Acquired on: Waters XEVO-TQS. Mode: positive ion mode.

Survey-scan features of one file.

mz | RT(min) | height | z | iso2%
250.034 | 5.62 | 1.2e8 | - | -
228.519 | 5.62 | 1.2e8 | - | -
250.291 | 5.62 | 1.2e8 | - | -
250.355 | 5.62 | 1.2e8 | - | -
249.906 | 5.62 | 1.2e8 | - | -
227.687 | 5.62 | 1.2e8 | - | -
249.842 | 5.62 | 1.1e8 | - | -
250.419 | 5.62 | 1.1e8 | - | -
249.778 | 5.62 | 1.1e8 | - | -
250.483 | 5.62 | 1.0e8 | - | -
249.714 | 5.62 | 9.0e7 | - | -
228.583 | 5.62 | 8.3e7 | - | -
249.650 | 5.62 | 7.3e7 | - | -
250.547 | 5.62 | 6.9e7 | - | -
228.647 | 5.62 | 6.9e7 | - | -
227.623 | 5.62 | 6.5e7 | - | -
193.108 | 5.62 | 4.4e7 | - | -
250.611 | 5.62 | 4.2e7 | - | -
193.236 | 5.62 | 4.1e7 | - | -
193.044 | 5.62 | 4.0e7 | - | -
228.711 | 5.62 | 3.9e7 | - | -
211.166 | 5.62 | 3.9e7 | - | -
192.916 | 5.62 | 3.7e7 | - | -
193.364 | 5.62 | 3.6e7 | - | -
233.962 | 5.62 | 3.4e7 | - | -
228.775 | 5.62 | 3.4e7 | - | -
192.852 | 5.62 | 3.4e7 | - | -
229.224 | 5.62 | 3.4e7 | - | -
228.967 | 5.62 | 3.3e7 | - | -
229.160 | 5.62 | 3.3e7 | - | -
193.428 | 5.62 | 3.3e7 | - | -
229.096 | 5.62 | 3.3e7 | - | -
229.032 | 5.62 | 3.3e7 | - | -
211.102 | 5.62 | 3.2e7 | - | -
233.898 | 5.62 | 3.2e7 | - | -
211.230 | 5.62 | 3.2e7 | - | -
210.974 | 5.62 | 3.2e7 | - | -
234.026 | 5.62 | 3.2e7 | - | -
233.770 | 5.62 | 3.1e7 | - | -
210.910 | 5.62 | 3.1e7 | - | -
229.288 | 5.62 | 3.0e7 | - | -
228.903 | 5.62 | 3.0e7 | - | -
229.352 | 5.62 | 3.0e7 | - | -
234.218 | 5.62 | 2.8e7 | - | -
228.839 | 5.62 | 2.8e7 | - | -
233.706 | 5.62 | 2.8e7 | - | -
233.578 | 5.62 | 2.6e7 | - | -
174.922 | 5.62 | 2.4e7 | - | -
229.480 | 5.62 | 2.4e7 | - | -
250.739 | 5.62 | 2.3e7 | - | -
251.123 | 5.62 | 2.2e7 | - | -
233.450 | 5.62 | 2.0e7 | - | -
251.315 | 5.62 | 2.0e7 | - | -
292.936 | 5.62 | 2.0e7 | - | -
234.282 | 5.62 | 2.0e7 | - | -
292.872 | 5.62 | 1.9e7 | - | -
293.256 | 5.62 | 1.8e7 | - | -
266.171 | 5.62 | 1.8e7 | - | -
251.379 | 5.62 | 1.8e7 | - | -
251.059 | 5.62 | 1.8e7 | - | -
293.000 | 5.62 | 1.7e7 | - | -
293.320 | 5.62 | 1.7e7 | - | -
265.978 | 5.62 | 1.7e7 | - | -
266.107 | 5.62 | 1.7e7 | - | -
293.384 | 5.62 | 1.7e7 | - | -
234.346 | 5.62 | 1.7e7 | - | -
265.850 | 5.62 | 1.6e7 | - | -
293.064 | 5.62 | 1.6e7 | - | -
266.042 | 5.62 | 1.6e7 | - | -
266.235 | 5.62 | 1.6e7 | - | -
265.914 | 5.62 | 1.5e7 | - | -
293.192 | 5.62 | 1.5e7 | - | -
293.128 | 5.62 | 1.5e7 | - | -
265.722 | 5.62 | 1.4e7 | - | -
292.808 | 5.62 | 1.4e7 | - | -
266.299 | 5.62 | 1.4e7 | - | -
266.363 | 5.62 | 1.4e7 | - | -
292.680 | 5.62 | 1.3e7 | - | -
292.744 | 5.62 | 1.3e7 | - | -
234.410 | 5.62 | 1.3e7 | - | -
293.448 | 5.62 | 1.2e7 | - | -
266.427 | 5.62 | 1.2e7 | - | -
292.615 | 5.62 | 9.8e6 | - | -
234.474 | 5.62 | 8.9e6 | - | -
194.069 | 5.62 | 8.8e6 | - | -
233.322 | 5.62 | 8.2e6 | - | -
235.307 | 5.62 | 7.5e6 | - | -
238.060 | 5.62 | 6.7e6 | - | -
294.216 | 5.62 | 5.2e6 | - | -
233.386 | 5.66 | 1.6e7 | - | -
265.658 | 5.66 | 1.0e7 | - | -
836.423 | 5.66 | 8.6e6 | - | -
836.487 | 5.66 | 7.3e6 | - | -
265.018 | 5.69 | 2.0e7 | - | -
265.210 | 5.69 | 1.9e7 | - | -
264.954 | 5.69 | 1.9e7 | - | -
264.890 | 5.69 | 1.8e7 | - | -
265.082 | 5.69 | 1.8e7 | - | -
265.338 | 5.69 | 1.7e7 | - | -
265.146 | 5.69 | 1.6e7 | - | -
264.762 | 5.69 | 1.4e7 | - | -
836.231 | 5.69 | 9.4e6 | - | -
265.594 | 5.69 | 9.0e6 | - | -
99.676 | 5.69 | 7.7e6 | - | -
836.295 | 5.69 | 7.2e6 | - | -
836.615 | 5.69 | 6.2e6 | - | -
123.115 | 5.69 | 5.9e6 | - | -
293.512 | 5.73 | 1.0e7 | - | -
352.163 | 5.73 | 5.4e6 | - | -
177.996 | 5.76 | 7.3e6 | - | -
227.431 | 5.76 | 5.0e6 | - | -
303.116 | 5.79 | 2.5e7 | - | -
279.873 | 5.79 | 1.4e7 | - | -
309.199 | 5.83 | 1.3e7 | - | -
309.007 | 5.83 | 1.3e7 | - | -
309.135 | 5.83 | 1.1e7 | - | -
308.879 | 5.83 | 1.1e7 | - | -
309.071 | 5.83 | 1.1e7 | - | -
308.943 | 5.83 | 1.0e7 | - | -
309.263 | 5.83 | 1.0e7 | - | -
309.391 | 5.83 | 9.7e6 | - | -
308.815 | 5.83 | 9.6e6 | - | -
309.327 | 5.83 | 9.4e6 | - | -
301.196 | 5.83 | 8.2e6 | - | -
122.987 | 5.83 | 7.3e6 | - | -
148.923 | 5.83 | 7.2e6 | - | -
359.014 | 5.83 | 6.9e6 | - | -
74.187 | 5.83 | 6.6e6 | - | -
147.514 | 5.83 | 6.4e6 | - | -
301.068 | 5.83 | 6.4e6 | - | -
217.121 | 5.83 | 5.6e6 | - | -
359.078 | 5.83 | 5.4e6 | - | -
217.185 | 5.83 | 5.1e6 | - | -
329.113 | 5.86 | 2.3e7 | - | -
329.177 | 5.86 | 2.1e7 | - | -
328.984 | 5.86 | 2.0e7 | - | -
329.369 | 5.86 | 1.9e7 | - | -
329.048 | 5.86 | 1.8e7 | - | -
328.856 | 5.86 | 1.8e7 | - | -
329.433 | 5.86 | 1.6e7 | - | -
280.322 | 5.86 | 1.6e7 | - | -
146.105 | 5.86 | 1.1e7 | - | -
99.740 | 5.86 | 7.9e6 | - | -
178.252 | 5.86 | 6.9e6 | - | -
100.380 | 5.86 | 6.8e6 | - | -
226.918 | 5.86 | 5.3e6 | - | -
170.951 | 5.86 | 5.0e6 | - | -
172.040 | 5.90 | 1.6e7 | - | -
171.912 | 5.90 | 1.4e7 | - | -
171.976 | 5.90 | 1.2e7 | - | -
171.720 | 5.90 | 1.2e7 | - | -
171.784 | 5.90 | 1.1e7 | - | -
171.848 | 5.90 | 1.1e7 | - | -
171.656 | 5.90 | 8.0e6 | - | -
216.993 | 5.90 | 6.4e6 | - | -
171.144 | 5.90 | 5.1e6 | - | -
217.313 | 5.90 | 5.1e6 | - | -
279.297 | 5.93 | 6.1e7 | - | -
280.193 | 5.93 | 1.6e7 | - | -
280.386 | 5.93 | 1.1e7 | - | -
280.450 | 5.93 | 1.1e7 | - | -
177.803 | 5.93 | 8.3e6 | - | -
178.124 | 5.93 | 7.3e6 | - | -
73.867 | 5.93 | 5.7e6 | - | -
122.795 | 5.93 | 5.4e6 | - | -
147.834 | 5.93 | 5.1e6 | - | -
279.105 | 5.96 | 7.2e7 | - | -
278.977 | 5.96 | 6.6e7 | - | -
194.197 | 5.96 | 2.8e7 | - | -
193.941 | 5.96 | 2.4e7 | - | -
193.748 | 5.96 | 2.2e7 | - | -
193.812 | 5.96 | 2.0e7 | - | -
99.612 | 5.96 | 6.9e6 | - | -
178.444 | 5.96 | 5.3e6 | - | -
280.258 | 6.00 | 1.5e7 | - | -
99.804 | 6.00 | 8.2e6 | - | -
177.867 | 6.00 | 7.0e6 | - | -
280.514 | 6.00 | 6.8e6 | - | -
74.123 | 6.00 | 6.2e6 | - | -
73.803 | 6.00 | 5.5e6 | - | -
216.737 | 6.00 | 5.0e6 | - | -
99.868 | 6.03 | 1.1e7 | - | -
146.169 | 6.03 | 1.0e7 | - | -
146.233 | 6.03 | 9.1e6 | - | -
100.316 | 6.03 | 7.9e6 | - | -
144.312 | 6.03 | 7.2e6 | - | -
178.380 | 6.03 | 5.6e6 | - | -
101.917 | 6.07 | 6.3e6 | - | -
147.962 | 6.07 | 6.1e6 | - | -
74.059 | 6.07 | 6.0e6 | - | -
359.142 | 6.07 | 5.6e6 | - | -
760.177 | 6.10 | 2.5e7 | - | -
419.007 | 6.10 | 2.1e7 | - | -
760.433 | 6.10 | 1.9e7 | - | -
760.689 | 6.10 | 1.2e7 | - | -
100.124 | 6.10 | 1.1e7 | - | -
760.881 | 6.10 | 1.1e7 | - | -
780.535 | 6.10 | 9.4e6 | - | -
784.760 | 6.10 | 8.7e6 | - | -
177.931 | 6.10 | 7.0e6 | - | -
